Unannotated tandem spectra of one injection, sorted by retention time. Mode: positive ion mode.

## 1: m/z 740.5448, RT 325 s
major (>40%): [740.5422]
moderate (10-40%): [711.5403]
minor (<10%): [88.1134	184.0717	350.3401	528.4667	652.4617	681.4280	712.5554	723.5303]

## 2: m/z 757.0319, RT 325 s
major (>40%): [184.0726	711.5278]
moderate (10-40%): [185.0769	186.0800	652.4547	712.5516	727.0263	757.0320]
minor (<10%): [86.0968	528.4820]

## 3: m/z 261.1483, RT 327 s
major (>40%): [98.9743	99.9789	140.0001	159.0284	160.0282]
moderate (10-40%): [141.0098	158.9976	159.9995	177.0771	178.0555]

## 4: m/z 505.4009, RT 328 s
major (>40%): [505.3998]
moderate (10-40%): [59.0628]
minor (<10%): [422.2511	445.3578	475.7290]

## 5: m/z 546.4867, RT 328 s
major (>40%): [100.1135	546.4885]
moderate (10-40%): [529.3801]
minor (<10%): [83.0857	177.0893	291.2271	447.3392]

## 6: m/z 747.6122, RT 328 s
major (>40%): [184.0739	689.5627]
moderate (10-40%): [729.5930	730.5438	741.5461	742.5555	743.5585]
minor (<10%): [491.3552	558.4795	693.4379]

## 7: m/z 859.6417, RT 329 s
major (>40%): [413.2669	469.3292]
moderate (10-40%): [777.5267]
minor (<10%): [469.3708	694.4375	799.4878]

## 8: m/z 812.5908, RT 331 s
major (>40%): [754.5353]
moderate (10-40%): [184.0720]
minor (<10%): [752.5145]

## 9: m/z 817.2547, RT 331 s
major (>40%): [730.5358]
moderate (10-40%): [219.1736	800.5207	817.2546]
minor (<10%): [179.1069	184.0725]

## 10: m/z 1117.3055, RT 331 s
major (>40%): [752.5177]
moderate (10-40%): [827.5248	1055.4189	1086.3989]
minor (<10%): [693.4345	753.5095	914.4163	1055.4651	1073.5048	1087.5576]

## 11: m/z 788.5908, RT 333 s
major (>40%): [730.5351	788.5809]
moderate (10-40%): [184.0726]

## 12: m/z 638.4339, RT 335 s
major (>40%): [621.3102	638.4321]
moderate (10-40%): [88.1133]
minor (<10%): [453.1212	509.1840	565.2475]

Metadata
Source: Homo sapiens
Treatment: peak exercise
Clinical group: scleroderma with PAH
Material: plasma
Method: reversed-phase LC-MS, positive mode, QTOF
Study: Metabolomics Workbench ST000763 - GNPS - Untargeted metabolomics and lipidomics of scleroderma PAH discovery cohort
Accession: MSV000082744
